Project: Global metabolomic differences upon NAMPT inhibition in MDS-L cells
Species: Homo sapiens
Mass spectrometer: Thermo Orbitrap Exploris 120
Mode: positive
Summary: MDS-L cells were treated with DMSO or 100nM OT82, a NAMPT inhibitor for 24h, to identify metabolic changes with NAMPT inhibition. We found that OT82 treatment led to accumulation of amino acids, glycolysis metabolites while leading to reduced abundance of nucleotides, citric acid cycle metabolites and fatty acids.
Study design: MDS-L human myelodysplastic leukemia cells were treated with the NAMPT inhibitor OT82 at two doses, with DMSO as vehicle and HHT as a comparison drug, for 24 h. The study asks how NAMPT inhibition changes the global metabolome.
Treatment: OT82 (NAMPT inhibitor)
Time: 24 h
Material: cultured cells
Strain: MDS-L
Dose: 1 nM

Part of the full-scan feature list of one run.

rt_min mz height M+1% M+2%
0.74 626.538 5.9e4 - -
0.74 344.797 5.9e4 - -
0.74 496.644 5.7e4 - -
0.74 796.420 5.6e4 - -
0.74 752.505 5.6e4 - -
0.74 904.446 5.4e4 - -
0.74 556.643 5.4e4 - -
0.74 610.612 4.6e4 - -
0.74 684.497 4.4e4 - -
0.74 858.420 4.2e4 - -
0.74 766.482 4.0e4 - -
0.74 101.060 3.8e4 - -
0.74 846.487 3.2e4 - -
0.75 548.611 4.2e5 - -
0.75 606.570 2.8e5 - -
0.75 604.573 2.2e5 - -
0.75 624.541 1.1e5 - -
0.75 782.443 1.1e5 - -
0.75 750.507 1.0e5 - -
0.75 175.090 1.0e5 - -
0.75 562.588 1.0e5 - -
0.75 694.546 9.7e4 - -
0.75 708.523 8.8e4 - -
0.75 566.582 8.7e4 - -
0.75 704.529 8.5e4 - -
0.75 636.588 8.2e4 - -
0.75 334.748 8.2e4 - -
0.75 722.487 7.8e4 - -
0.75 602.576 7.2e4 - -
0.75 682.500 7.1e4 - -
0.75 586.615 6.6e4 - -
0.75 620.547 6.5e4 - -
0.75 798.417 6.3e4 - -
0.75 568.579 6.1e4 - -
0.75 720.489 6.1e4 - -
0.75 612.561 6.0e4 - -
0.75 764.485 5.6e4 - -
0.75 652.562 5.2e4 - -
0.75 404.686 4.7e4 - -
0.75 406.683 4.6e4 - -
0.75 902.449 4.3e4 - -
0.75 740.458 4.2e4 - -
0.75 394.704 3.8e4 - -
0.75 812.508 3.8e4 - -
0.75 560.591 3.7e4 - -
0.75 664.528 1.7e5 - -
0.75 622.544 1.0e5 - -
0.75 726.481 6.5e4 - -
0.75 778.449 6.5e4 - -
0.75 730.553 6.3e4 - -
0.75 520.670 6.2e4 - -
0.75 550.656 5.5e4 - -
0.75 864.428 5.4e4 - -
0.75 670.520 5.2e4 - -
0.75 590.656 4.2e4 - -
0.75 440.759 3.6e4 - -
0.75 750.556 3.5e4 - -
0.75 544.617 1.1e5 - -
0.75 868.422 5.3e4 - -
0.75 840.449 4.8e4 - -
0.75 808.514 4.8e4 - -
0.75 276.789 4.8e4 - -
0.75 784.488 4.7e4 - -
0.76 662.531 1.1e5 - -
0.76 578.629 9.8e4 - -
0.76 706.526 9.1e4 - -
0.76 177.025 5.2e4 - -
0.76 560.637 3.9e4 - -
0.76 860.417 3.8e4 - -
0.76 742.456 3.1e4 - -
0.76 324.735 6.2e4 - -
0.76 786.485 5.8e4 - -
0.76 320.771 5.6e4 - -
0.77 104.071 5.7e4 - -
0.77 348.761 3.0e4 - -
0.77 178.993 5.5e4 - -
0.77 536.739 2.9e4 - -
0.77 208.817 2.9e4 - -
0.77 310.999 2.9e4 - -
0.78 114.066 3.6e4 - -
0.78 426.830 3.5e4 - -
0.78 117.074 3.3e4 - -
0.78 662.706 6.5e4 - -
0.78 664.704 4.6e4 - -
0.78 133.061 4.5e4 - -
0.78 642.721 4.2e4 - -
0.78 347.996 3.4e4 - -
0.79 168.065 3.5e4 - -
0.79 702.725 3.5e4 - -
0.79 502.825 2.7e5 - -
0.79 398.840 1.2e5 - -
0.79 323.012 7.9e4 - -
0.79 644.766 5.7e4 - -
0.79 326.014 5.4e4 - -
0.79 268.821 4.9e4 - -
0.79 336.944 3.3e4 - -
0.79 764.725 3.3e4 - -
0.79 179.064 3.2e4 - -
0.79 352.803 3.2e4 - -
0.80 240.925 4.4e5 - -
0.80 480.843 2.2e5 - -
0.80 360.884 2.1e5 - -
0.80 600.802 1.7e5 - -
0.80 622.784 1.5e5 - -
0.80 126.022 6.1e4 - -
0.80 720.761 5.4e4 - -
0.80 742.743 5.3e4 - -
0.80 518.799 4.9e4 61 -
0.80 330.821 4.1e4 - -
0.80 616.776 3.1e4 - -
0.80 170.081 2.4e5 - -
0.80 100.989 1.7e5 - -
0.80 458.861 1.1e5 - -
0.80 578.820 6.3e4 - -
0.80 338.902 6.2e4 - -
0.80 698.779 5.4e4 - -
0.80 202.180 5.2e4 - -
0.80 192.159 3.5e4 - -
0.80 162.076 3.5e4 - -
0.80 676.797 2.8e4 - -
0.80 307.083 2.6e5 21 -
0.80 352.055 2.6e5 10 -
0.80 349.118 2.2e5 - -
0.80 84.045 2.2e5 - -
0.80 450.032 1.3e5 - -
0.80 144.982 1.1e5 - -
0.80 198.087 9.3e4 - -
0.80 139.050 8.1e4 - -
0.80 106.086 6.6e4 - -
0.80 472.014 6.3e4 - -
0.80 370.839 5.6e4 - -
0.80 613.160 5.1e4 - -
0.80 152.071 4.9e4 - -
0.80 108.081 4.6e4 - -
0.80 309.089 3.8e4 - -
0.80 119.090 3.7e4 - -
0.80 293.907 3.6e4 - -
0.80 145.026 3.6e4 - -
0.80 346.047 3.5e4 - -
0.80 313.889 3.4e4 - -
0.80 496.817 3.1e4 - -
0.80 154.086 2.8e4 - -
0.81 150.058 4.8e5 - -
0.81 176.055 4.5e5 - -
0.81 158.045 1.5e5 - -
0.81 165.055 1.3e5 - -
0.81 134.045 1.2e5 - -
0.81 291.907 1.1e5 - -
0.81 166.053 1.0e5 - -
0.81 218.139 5.5e4 - -
0.81 392.821 4.7e4 - -
0.81 146.027 4.0e4 - -
0.81 101.060 3.8e4 - -
0.81 88.039 3.5e4 - -
0.81 81.017 3.4e4 - -
0.81 128.107 2.9e4 - -
0.81 188.035 2.8e4 - -
0.81 198.037 2.1e5 - -
0.81 220.019 1.2e5 - -
0.81 88.076 9.1e4 - -
0.81 215.016 7.7e4 - -
0.81 272.862 4.6e4 - -
0.81 236.998 4.6e4 - -
0.81 275.935 3.6e4 - -
0.81 339.978 3.4e4 - -
0.81 512.780 3.2e4 - -
0.82 146.165 1.5e5 - -
0.83 251.889 6.9e4 - -
0.84 201.927 8.6e4 - -
0.84 172.153 3.0e4 - -
0.84 203.975 4.0e4 - -
0.85 175.955 1.1e5 - -
0.85 134.039 3.8e4 - -
0.85 228.899 3.6e4 - -
0.85 450.019 6.5e4 - -
0.86 428.037 2.6e5 13 -
0.86 218.984 6.1e4 - -
0.86 182.029 1.1e5 - -
0.86 195.968 1.0e5 - -
0.86 222.113 4.6e4 - -
0.87 177.952 3.5e4 - -
0.88 237.955 5.8e4 - -
0.88 110.522 5.3e4 - -
0.89 330.073 2.1e5 10 -
0.89 177.008 3.7e4 - -
0.89 224.948 1.7e5 - -
0.89 106.520 6.6e4 - -
0.89 194.938 3.9e4 - -
0.89 158.998 3.4e4 - -
0.89 180.959 2.8e4 - -
0.89 97.534 2.8e4 - -
0.89 176.055 2.1e5 - -
0.89 148.043 1.7e5 - -
0.89 198.037 1.5e5 - -
0.89 166.053 1.4e5 12 -
0.89 448.291 1.2e5 - -
0.89 150.058 7.8e4 - -
0.89 158.045 6.4e4 - -
0.89 129.055 6.0e4 - -
0.89 613.160 5.9e4 - -
